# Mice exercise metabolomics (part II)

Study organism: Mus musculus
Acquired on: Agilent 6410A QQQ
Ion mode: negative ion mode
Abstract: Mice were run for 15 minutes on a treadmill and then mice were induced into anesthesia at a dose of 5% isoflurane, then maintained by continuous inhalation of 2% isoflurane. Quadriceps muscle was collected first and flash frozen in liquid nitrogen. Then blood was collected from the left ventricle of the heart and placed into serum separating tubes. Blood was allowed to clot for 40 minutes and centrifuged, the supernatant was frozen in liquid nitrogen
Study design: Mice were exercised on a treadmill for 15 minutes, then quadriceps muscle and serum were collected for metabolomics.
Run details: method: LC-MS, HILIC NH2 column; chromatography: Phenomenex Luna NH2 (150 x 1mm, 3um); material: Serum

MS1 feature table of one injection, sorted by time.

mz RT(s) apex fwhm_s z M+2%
174.059 761 8.0e2 19 - -
327.020 762 1.1e3 5 - -
180.996 762 8.8e2 9 - -
635.354 762 7.6e2 63 - -
181.000 763 8.3e2 11 - -
199.174 764 6.9e2 16 - -
234.927 765 1.2e3 10 - -
316.065 765 9.9e2 53 - -
248.046 766 1.5e3 15 - -
258.921 766 1.0e3 14 - -
489.288 766 8.0e2 11 - -
212.928 770 7.2e2 9 - -
250.042 770 7.1e2 16 - -
280.988 771 7.4e2 11 - -
248.045 772 1.5e3 47 - -
174.830 772 1.2e3 35 - -
276.052 772 9.0e2 7 - -
230.990 772 8.5e2 26 - -
177.039 773 9.9e2 15 - -
284.269 773 7.7e2 43 - -
193.059 774 1.3e3 7 - -
327.023 774 1.0e3 13 - -
259.818 774 9.8e2 30 - -
134.974 774 8.0e2 29 - -
186.975 775 7.3e2 32 - -
487.292 776 1.5e3 20 - -
581.369 776 9.2e2 20 - -
461.278 776 8.5e2 25 - -
230.916 776 7.9e2 23 - -
347.097 776 7.3e2 9 - -
212.932 776 6.8e2 17 - -
233.045 777 1.0e3 39 - -
327.017 777 8.7e2 18 - -
489.283 777 8.2e2 11 - -
209.066 777 8.0e2 10 - -
193.056 778 1.5e3 51 - -
171.137 778 1.1e3 7 - -
196.903 778 7.3e2 12 - -
129.090 778 6.9e2 11 - -
221.844 779 1.2e3 63 - -
